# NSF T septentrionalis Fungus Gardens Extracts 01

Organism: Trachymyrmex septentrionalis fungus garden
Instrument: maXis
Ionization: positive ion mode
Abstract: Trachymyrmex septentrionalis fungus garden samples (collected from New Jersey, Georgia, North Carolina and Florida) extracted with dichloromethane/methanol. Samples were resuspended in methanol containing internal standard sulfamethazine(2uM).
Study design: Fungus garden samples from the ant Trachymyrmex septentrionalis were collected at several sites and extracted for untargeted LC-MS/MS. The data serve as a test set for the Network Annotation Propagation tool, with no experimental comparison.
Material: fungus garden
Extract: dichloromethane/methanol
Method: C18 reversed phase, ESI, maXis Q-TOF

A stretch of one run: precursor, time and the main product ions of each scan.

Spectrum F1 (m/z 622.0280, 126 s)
267.9418 : 81 | 271.0785 : 104 | 290.9365 : 106 | 370.3687 : 85 | 371.8391 : 96 | 403.8507 : 102 | 410.9389 : 107 | 433.0222 : 97
455.1629 : 81 | 467.0979 : 103 | 520.9245 : 96 | 540.0184 : 165 | 541.0085 : 108 | 622.0283 : 1000

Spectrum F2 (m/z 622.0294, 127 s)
289.9488 : 85 | 331.9614 : 85 | 332.1885 : 105 | 337.1060 : 117 | 380.9804 : 71 | 393.9642 : 219 | 413.7691 : 130 | 471.0771 : 72
473.0010 : 100 | 477.0018 : 79 | 477.9863 : 208 | 490.9720 : 69 | 540.0027 : 98 | 622.0266 : 1000

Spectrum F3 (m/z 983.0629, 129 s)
338.1079 : 160 | 398.8819 : 162 | 578.7767 : 138 | 588.9217 : 168 | 608.1076 : 178 | 748.5341 : 160 | 749.4745 : 130 | 765.8444 : 128
791.2096 : 140 | 806.0077 : 130 | 889.1939 : 150 | 922.0178 : 1000 | 922.0851 : 172 | 944.0029 : 136

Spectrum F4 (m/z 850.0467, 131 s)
203.0272 : 135 | 225.0434 : 113 | 263.0847 : 122 | 450.8818 : 122 | 503.1911 : 118 | 580.3315 : 152 | 600.4368 : 161 | 659.8395 : 122
668.8123 : 125 | 673.3541 : 108 | 684.8380 : 135 | 808.0005 : 1000 | 809.0112 : 130 | 810.0294 : 88

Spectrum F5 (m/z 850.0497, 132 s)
364.8770 : 167 | 487.0091 : 122 | 497.8078 : 114 | 544.8184 : 139 | 547.9706 : 124 | 567.0258 : 147 | 598.3681 : 124 | 640.6524 : 127
659.9318 : 113 | 695.0447 : 122 | 774.0428 : 128 | 808.0057 : 1000 | 808.0603 : 213 | 810.0130 : 144

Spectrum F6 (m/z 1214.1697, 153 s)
291.1520 : 289 | 292.1612 : 170 | 293.1748 : 1000 | 294.1707 : 148 | 301.0785 : 129 | 307.1526 : 203 | 475.8021 : 100 | 683.2919 : 148
783.0789 : 93 | 813.3145 : 193 | 898.6489 : 119 | 911.2641 : 165 | 943.9906 : 298 | 1144.4156 : 124

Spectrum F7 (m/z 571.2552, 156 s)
173.1238 : 94 | 215.1104 : 70 | 251.0056 : 85 | 260.0265 : 95 | 291.1561 : 66 | 293.1711 : 944 | 301.0714 : 1000 | 302.0727 : 398
323.0496 : 81 | 346.1025 : 85 | 373.9249 : 73 | 452.1324 : 77 | 464.0532 : 68 | 568.8233 : 82

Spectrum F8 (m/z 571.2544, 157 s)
235.0603 : 39 | 291.1161 : 46 | 293.1713 : 441 | 294.1736 : 167 | 301.0730 : 1000 | 302.0859 : 103 | 319.0893 : 65 | 328.9500 : 36
374.8911 : 39 | 399.0531 : 43 | 428.9291 : 58 | 435.8094 : 41 | 445.1169 : 34 | 569.2966 : 41

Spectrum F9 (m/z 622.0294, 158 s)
256.9185 : 145 | 301.0723 : 278 | 322.9817 : 152 | 342.0254 : 204 | 353.9711 : 121 | 363.0431 : 121 | 391.1364 : 143 | 415.9749 : 145
424.0420 : 140 | 446.0945 : 135 | 448.0639 : 125 | 455.0436 : 135 | 540.0222 : 202 | 622.0310 : 1000

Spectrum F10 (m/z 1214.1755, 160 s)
231.0143 : 62 | 292.1629 : 57 | 293.1709 : 1000 | 294.1749 : 234 | 295.1725 : 51 | 311.1576 : 40 | 376.1300 : 52 | 475.3359 : 49
507.2409 : 42 | 770.0008 : 62 | 819.2559 : 47 | 943.9872 : 143 | 1065.9805 : 42 | 1126.8787 : 44

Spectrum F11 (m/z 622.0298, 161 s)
331.2460 : 109 | 353.0907 : 94 | 368.8791 : 106 | 375.9278 : 130 | 419.0677 : 137 | 436.4631 : 118 | 477.9887 : 150 | 485.1551 : 116
491.1987 : 98 | 540.0081 : 371 | 544.0348 : 94 | 558.0311 : 120 | 586.3905 : 113 | 622.0327 : 1000

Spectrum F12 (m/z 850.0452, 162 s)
235.0795 : 113 | 481.0877 : 78 | 496.1730 : 76 | 497.0316 : 81 | 519.2286 : 76 | 525.9918 : 74 | 547.0094 : 77 | 567.1074 : 73
617.9658 : 84 | 676.0376 : 72 | 699.1224 : 83 | 716.2085 : 73 | 808.0037 : 1000 | 809.0223 : 144

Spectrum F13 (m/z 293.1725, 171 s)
176.9590 : 33 | 181.0509 : 40 | 197.0939 : 36 | 222.8666 : 44 | 243.2117 : 31 | 256.0254 : 38 | 257.1413 : 33 | 264.1046 : 41
275.1613 : 105 | 276.1590 : 41 | 277.1050 : 21 | 293.1696 : 1000

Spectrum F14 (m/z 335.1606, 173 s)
180.9590 : 186 | 186.0886 : 176 | 192.0782 : 206 | 192.1031 : 1000 | 194.0778 : 156 | 215.0516 : 176 | 223.0769 : 146 | 247.1039 : 128
249.0762 : 172 | 251.1610 : 146 | 260.0418 : 136 | 288.9535 : 142 | 305.1450 : 176 | 333.2467 : 144

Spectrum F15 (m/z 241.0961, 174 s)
181.0755 : 256 | 182.0813 : 271 | 186.0768 : 94 | 190.0098 : 105 | 200.9844 : 77 | 241.0986 : 1000

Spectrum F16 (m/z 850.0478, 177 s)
384.0455 : 171 | 404.9736 : 151 | 442.2285 : 165 | 477.7950 : 145 | 522.9335 : 147 | 553.8788 : 155 | 559.0811 : 183 | 600.8690 : 135
605.1918 : 139 | 676.0985 : 225 | 679.5511 : 171 | 689.9337 : 167 | 807.9960 : 1000 | 809.0079 : 270

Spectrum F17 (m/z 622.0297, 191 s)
203.0833 : 139 | 319.0685 : 125 | 347.0507 : 110 | 364.0794 : 107 | 370.1841 : 125 | 389.9247 : 111 | 409.8686 : 122 | 461.1968 : 108
467.0724 : 106 | 478.0460 : 134 | 496.2095 : 126 | 541.0374 : 110 | 558.0267 : 165 | 622.0322 : 1000

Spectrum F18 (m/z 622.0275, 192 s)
226.1166 : 78 | 247.1356 : 75 | 292.1059 : 104 | 355.1019 : 100 | 409.7292 : 179 | 439.1216 : 79 | 452.0496 : 156 | 506.0827 : 97
526.2228 : 82 | 540.0128 : 84 | 541.0201 : 83 | 558.0129 : 89 | 566.8921 : 104 | 622.0272 : 1000

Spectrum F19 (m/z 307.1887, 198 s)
185.1306 : 134 | 202.0979 : 88 | 220.0758 : 98 | 258.9891 : 93 | 264.0630 : 87 | 289.1869 : 111 | 305.1554 : 92 | 307.1870 : 1000

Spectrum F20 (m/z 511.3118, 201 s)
213.1214 : 1000 | 217.0869 : 175 | 264.1505 : 117 | 272.9314 : 122 | 274.7628 : 123 | 280.0978 : 100 | 285.0332 : 150 | 286.9329 : 112
345.0874 : 105 | 359.8330 : 130 | 402.8700 : 112 | 433.9426 : 120 | 466.2861 : 140 | 468.2177 : 170

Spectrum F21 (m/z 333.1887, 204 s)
163.0675 : 149 | 165.0931 : 181 | 166.0957 : 140 | 177.0899 : 1000 | 178.0874 : 205 | 181.1197 : 186 | 195.0985 : 696 | 207.0964 : 156
209.1140 : 133 | 209.1466 : 161 | 225.1082 : 169 | 239.1267 : 323 | 240.1248 : 202 | 271.1445 : 135

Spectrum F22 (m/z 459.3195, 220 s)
205.1285 : 122 | 233.0703 : 112 | 239.9381 : 127 | 267.1450 : 108 | 277.1789 : 1000 | 278.1825 : 224 | 279.1309 : 182 | 282.0928 : 127
301.1464 : 112 | 321.0522 : 137 | 342.1646 : 109 | 393.1983 : 169 | 413.0950 : 116 | 414.1532 : 125

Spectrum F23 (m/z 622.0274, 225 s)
325.1431 : 113 | 357.0855 : 87 | 368.9474 : 77 | 401.4439 : 75 | 430.9971 : 103 | 447.1711 : 84 | 455.2572 : 92 | 457.1838 : 82
478.0012 : 87 | 503.0194 : 116 | 512.8729 : 101 | 532.7251 : 87 | 540.0110 : 169 | 622.0299 : 1000

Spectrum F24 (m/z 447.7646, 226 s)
202.1095 : 300 | 227.0159 : 427 | 253.1100 : 397 | 257.1519 : 1000 | 318.8935 : 333 | 334.9473 : 318 | 338.1648 : 378 | 364.1879 : 352
372.1298 : 345 | 373.0455 : 337 | 429.0115 : 318 | 437.2276 : 341 | 438.2498 : 318 | 444.2774 : 363

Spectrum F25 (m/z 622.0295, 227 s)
179.0583 : 122 | 210.1251 : 111 | 253.0979 : 154 | 268.9242 : 139 | 327.1765 : 114 | 396.7758 : 169 | 404.0319 : 120 | 406.0479 : 123
414.7958 : 114 | 432.7360 : 122 | 477.9923 : 146 | 527.9363 : 122 | 540.0054 : 327 | 622.0328 : 1000

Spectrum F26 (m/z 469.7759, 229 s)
213.0074 : 975 | 224.8369 : 598 | 240.1121 : 934 | 283.1842 : 902 | 291.8809 : 713 | 295.0452 : 582 | 298.0450 : 590 | 305.1472 : 549
329.1469 : 1000 | 333.1945 : 607 | 342.8454 : 705 | 348.9885 : 533 | 435.2339 : 820 | 436.2228 : 590

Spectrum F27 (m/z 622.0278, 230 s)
201.0910 : 129 | 269.9359 : 99 | 276.9186 : 105 | 303.0868 : 130 | 326.9503 : 92 | 360.1145 : 104 | 383.1635 : 134 | 397.2259 : 145
415.0753 : 117 | 457.2524 : 129 | 497.2207 : 112 | 516.9886 : 104 | 540.0002 : 123 | 622.0311 : 1000

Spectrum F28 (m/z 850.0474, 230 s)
175.0286 : 145 | 310.0795 : 136 | 362.1390 : 152 | 427.1737 : 165 | 521.0755 : 193 | 528.5815 : 205 | 541.1803 : 189 | 543.0123 : 172
551.6803 : 222 | 569.9756 : 132 | 592.1650 : 136 | 653.1257 : 145 | 808.0063 : 1000 | 808.9952 : 205

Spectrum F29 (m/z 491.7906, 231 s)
241.0388 : 787 | 251.0741 : 806 | 262.1477 : 898 | 286.1403 : 722 | 312.9234 : 954 | 331.1180 : 1000 | 343.0726 : 750 | 369.1221 : 694
373.1757 : 815 | 393.2090 : 704 | 406.1109 : 769 | 435.2099 : 694 | 452.9935 : 722 | 469.2506 : 676

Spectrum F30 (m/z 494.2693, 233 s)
232.1438 : 167 | 289.8818 : 177 | 334.0490 : 129 | 343.2341 : 200 | 359.2114 : 134 | 363.2141 : 123 | 419.9752 : 170 | 441.7900 : 173
475.8803 : 129 | 479.2227 : 147 | 489.4836 : 141 | 491.2609 : 407 | 491.7701 : 123 | 494.2650 : 1000

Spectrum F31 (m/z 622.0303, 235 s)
206.0801 : 123 | 331.9444 : 90 | 332.9375 : 97 | 357.9245 : 90 | 365.1336 : 99 | 366.6696 : 111 | 370.1337 : 115 | 442.0927 : 145
443.1443 : 95 | 461.1334 : 96 | 467.9979 : 93 | 491.0137 : 89 | 539.9996 : 167 | 622.0291 : 1000

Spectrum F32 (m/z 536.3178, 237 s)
177.1098 : 864 | 207.1029 : 551 | 210.1110 : 891 | 212.0228 : 667 | 244.1383 : 599 | 248.1700 : 558 | 284.1320 : 687 | 315.8829 : 735
349.0655 : 830 | 369.0746 : 558 | 397.9245 : 728 | 416.9054 : 1000 | 439.0479 : 558 | 478.1712 : 626

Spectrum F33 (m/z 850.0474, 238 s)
211.1353 : 132 | 494.2203 : 146 | 499.0104 : 139 | 520.7917 : 136 | 525.2323 : 132 | 592.7586 : 143 | 625.5229 : 129 | 637.2274 : 154
658.2859 : 154 | 686.9612 : 205 | 721.7250 : 161 | 807.9955 : 1000 | 809.0007 : 257 | 848.4320 : 164

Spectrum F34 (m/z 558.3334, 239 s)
177.1127 : 730 | 267.1745 : 775 | 277.1837 : 928 | 282.0400 : 649 | 287.1719 : 811 | 338.9614 : 721 | 362.0081 : 1000 | 363.1734 : 757
387.1966 : 829 | 394.1118 : 865 | 403.9318 : 883 | 461.1373 : 901 | 484.8933 : 811 | 555.3088 : 766

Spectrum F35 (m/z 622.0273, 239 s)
274.9377 : 112 | 304.8625 : 99 | 355.0123 : 102 | 356.9236 : 158 | 362.8196 : 109 | 369.1039 : 163 | 426.8225 : 139 | 437.0354 : 106
438.0204 : 118 | 438.9022 : 108 | 474.2029 : 118 | 559.2388 : 110 | 589.1234 : 108 | 622.0306 : 1000

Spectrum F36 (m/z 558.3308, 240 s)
177.1113 : 837 | 187.1452 : 991 | 218.0848 : 721 | 291.9544 : 882 | 318.0001 : 1000 | 341.8653 : 765 | 361.2026 : 721 | 384.0096 : 865
423.1673 : 909 | 430.4915 : 937 | 452.0481 : 721 | 487.7304 : 865 | 507.9455 : 981 | 541.7283 : 865

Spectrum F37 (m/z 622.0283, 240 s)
243.1322 : 103 | 277.1431 : 89 | 280.0808 : 86 | 341.2465 : 93 | 431.7646 : 84 | 433.4745 : 93 | 443.1280 : 103 | 464.4782 : 108
503.0894 : 84 | 530.2734 : 85 | 556.9135 : 85 | 558.0092 : 129 | 601.3109 : 90 | 622.0273 : 1000

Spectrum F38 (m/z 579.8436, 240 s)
188.1032 : 724 | 220.0901 : 806 | 223.1638 : 908 | 231.1023 : 1000 | 303.1380 : 775 | 319.0996 : 765 | 359.1997 : 939 | 373.1136 : 806
374.8831 : 796 | 385.1312 : 786 | 419.1031 : 724 | 445.9849 : 857 | 474.8762 : 979 | 520.2520 : 918

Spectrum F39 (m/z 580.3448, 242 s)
177.1095 : 847 | 243.1140 : 701 | 266.0865 : 653 | 318.7771 : 701 | 343.0650 : 766 | 345.9995 : 1000 | 380.0389 : 597 | 399.1155 : 734
426.9917 : 669 | 444.9178 : 589 | 493.2624 : 597 | 510.5198 : 742 | 551.2419 : 734 | 569.3062 : 613

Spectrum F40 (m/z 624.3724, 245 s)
188.1027 : 94 | 193.0935 : 94 | 244.1393 : 112 | 371.9673 : 118 | 409.0751 : 86 | 441.0649 : 82 | 471.9817 : 77 | 513.3237 : 119
540.0243 : 123 | 541.8676 : 100 | 551.2271 : 83 | 566.5499 : 96 | 580.8190 : 101 | 622.0300 : 1000

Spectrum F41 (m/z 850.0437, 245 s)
175.0660 : 181 | 314.8981 : 194 | 445.9075 : 136 | 463.1580 : 143 | 549.2144 : 151 | 574.2941 : 141 | 580.3120 : 147 | 592.7589 : 145
597.0027 : 239 | 622.6546 : 158 | 678.8982 : 145 | 686.8067 : 143 | 808.0033 : 1000 | 808.9936 : 205

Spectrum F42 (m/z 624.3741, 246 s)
179.0067 : 210 | 256.9278 : 172 | 287.0834 : 166 | 394.9336 : 210 | 413.1977 : 176 | 420.7946 : 164 | 430.9023 : 216 | 473.1203 : 183
480.2491 : 134 | 539.2130 : 141 | 546.3247 : 158 | 589.1738 : 149 | 601.3247 : 137 | 622.0308 : 1000

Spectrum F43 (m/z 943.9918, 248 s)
252.0896 : 144 | 307.8338 : 163 | 404.9171 : 157 | 527.2606 : 123 | 542.2993 : 136 | 573.3784 : 144 | 642.8593 : 125 | 653.7272 : 136
684.0831 : 120 | 793.0245 : 173 | 809.1016 : 125 | 820.7609 : 138 | 889.2694 : 163 | 943.9939 : 1000

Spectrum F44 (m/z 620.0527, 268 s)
188.1074 : 241 | 195.0935 : 163 | 293.2108 : 1000 | 294.2129 : 551 | 354.8032 : 181 | 387.1198 : 201 | 450.8460 : 183 | 453.2448 : 192
454.2422 : 176 | 459.0365 : 161 | 460.2748 : 161 | 495.3000 : 176 | 540.0067 : 187 | 616.3303 : 234

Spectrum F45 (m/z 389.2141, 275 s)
177.0878 : 1000 | 178.0522 : 167 | 202.1092 : 127 | 207.0990 : 514 | 230.9506 : 131 | 239.0392 : 142 | 261.9827 : 120 | 267.7926 : 129
283.0816 : 174 | 287.0707 : 131 | 291.0763 : 149 | 293.1445 : 151 | 305.0486 : 191 | 338.2577 : 191

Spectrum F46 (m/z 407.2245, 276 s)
172.1234 : 163 | 177.0875 : 1000 | 207.0982 : 212 | 208.1065 : 98 | 243.1388 : 158 | 246.8903 : 118 | 249.0794 : 105 | 253.1381 : 129
270.1359 : 109 | 272.1968 : 105 | 294.9655 : 192 | 363.0848 : 102 | 388.9056 : 146 | 405.1555 : 147

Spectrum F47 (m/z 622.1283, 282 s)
255.0992 : 851 | 262.1356 : 858 | 283.1077 : 716 | 310.9768 : 1000 | 345.0121 : 769 | 350.1748 : 911 | 366.1662 : 612 | 375.2027 : 873
480.2088 : 716 | 488.0770 : 664 | 502.1046 : 791 | 526.3117 : 664 | 564.1935 : 761 | 564.7312 : 791

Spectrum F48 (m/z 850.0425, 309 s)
256.1598 : 155 | 268.9894 : 183 | 301.9698 : 136 | 302.0039 : 177 | 311.2037 : 133 | 347.0688 : 118 | 456.9607 : 207 | 460.7454 : 134
480.2508 : 106 | 534.9323 : 160 | 550.8635 : 165 | 697.0851 : 119 | 807.9957 : 1000 | 808.9893 : 148

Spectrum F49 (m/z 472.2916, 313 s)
186.0783 : 1000 | 187.0816 : 233 | 197.0971 : 181 | 202.0706 : 236 | 255.0941 : 207 | 266.9550 : 201 | 377.0677 : 236 | 382.2670 : 185
418.2530 : 274 | 426.2876 : 516 | 436.2793 : 179 | 453.2488 : 224 | 454.2782 : 628 | 472.2909 : 268

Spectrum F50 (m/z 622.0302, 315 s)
317.9585 : 115 | 324.8873 : 109 | 393.9748 : 169 | 440.8627 : 126 | 441.0595 : 154 | 444.8206 : 147 | 462.8303 : 124 | 465.8545 : 115
519.9888 : 120 | 540.0091 : 266 | 558.0114 : 113 | 561.0502 : 135 | 575.2645 : 177 | 622.0313 : 1000

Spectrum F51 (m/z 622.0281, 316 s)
289.9456 : 198 | 331.0758 : 223 | 397.9435 : 194 | 398.9831 : 190 | 411.4366 : 203 | 458.9830 : 209 | 459.7254 : 221 | 463.1176 : 188
477.9827 : 355 | 489.3810 : 260 | 540.0168 : 176 | 583.5532 : 178 | 584.1800 : 174 | 622.0323 : 1000

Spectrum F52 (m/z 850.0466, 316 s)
247.1289 : 99 | 267.1297 : 125 | 337.1036 : 112 | 395.1685 : 105 | 421.2661 : 142 | 534.9773 : 105 | 545.9326 : 109 | 564.0161 : 114
648.8932 : 93 | 715.9976 : 105 | 720.3551 : 108 | 792.9105 : 95 | 807.9904 : 1000 | 808.9980 : 103

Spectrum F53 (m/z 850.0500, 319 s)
315.1536 : 202 | 318.9767 : 141 | 376.1836 : 112 | 409.1524 : 111 | 425.0842 : 138 | 434.6687 : 189 | 468.8564 : 132 | 490.3847 : 114
589.3259 : 130 | 652.8630 : 128 | 695.0951 : 109 | 768.3596 : 143 | 808.0091 : 1000 | 808.9938 : 303

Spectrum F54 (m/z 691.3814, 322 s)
177.0882 : 612 | 178.0975 : 139 | 207.0983 : 1000 | 239.1224 : 130 | 253.1416 : 226 | 269.1342 : 129 | 271.1463 : 111 | 283.1511 : 896
284.1580 : 217 | 303.1426 : 115 | 359.1982 : 115 | 409.1589 : 170 | 410.1901 : 120 | 634.9729 : 107

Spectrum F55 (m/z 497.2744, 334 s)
216.1350 : 137 | 219.0123 : 191 | 231.1395 : 150 | 253.0453 : 168 | 295.2066 : 145 | 330.9203 : 143 | 345.1051 : 201 | 353.1081 : 232
355.1865 : 209 | 367.1407 : 184 | 387.2115 : 209 | 464.2304 : 137 | 495.2643 : 357 | 497.2690 : 1000

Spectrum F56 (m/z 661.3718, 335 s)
177.0861 : 275 | 177.1260 : 58 | 178.0910 : 124 | 207.0986 : 1000 | 207.1349 : 53 | 208.0994 : 160 | 239.1251 : 73 | 253.1412 : 58
278.8758 : 42 | 283.1520 : 652 | 284.1553 : 152 | 331.1644 : 47 | 553.1525 : 44 | 564.9706 : 52

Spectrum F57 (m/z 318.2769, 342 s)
177.1284 : 112 | 195.9314 : 114 | 198.1371 : 72 | 203.1426 : 110 | 214.0707 : 92 | 219.1771 : 1000 | 220.1709 : 135 | 220.1882 : 145
247.0797 : 104 | 259.1679 : 72 | 267.1406 : 141 | 276.2290 : 76 | 277.0352 : 87 | 281.2456 : 155

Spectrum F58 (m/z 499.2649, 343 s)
177.0960 : 1000 | 220.9244 : 550 | 237.1080 : 750 | 280.8463 : 540 | 286.1224 : 490 | 286.8748 : 820 | 337.9454 : 500 | 342.0374 : 890
350.9569 : 500 | 361.0223 : 940 | 392.1830 : 840 | 400.9695 : 840 | 405.1628 : 800 | 436.3107 : 960

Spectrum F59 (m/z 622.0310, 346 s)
254.9428 : 142 | 285.8762 : 131 | 327.2602 : 113 | 363.7029 : 134 | 366.8762 : 129 | 375.9479 : 159 | 415.9763 : 375 | 500.8130 : 118
514.9926 : 197 | 540.0027 : 421 | 576.2952 : 129 | 589.3203 : 118 | 619.2966 : 113 | 622.0259 : 1000

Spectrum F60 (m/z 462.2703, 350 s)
173.0777 : 307 | 183.1106 : 159 | 189.1583 : 114 | 199.0951 : 226 | 217.1085 : 1000 | 218.1120 : 197 | 255.1587 : 313 | 297.8661 : 117
318.2000 : 98 | 345.1537 : 140 | 353.9294 : 106 | 382.1006 : 153 | 445.2375 : 937 | 446.2460 : 235
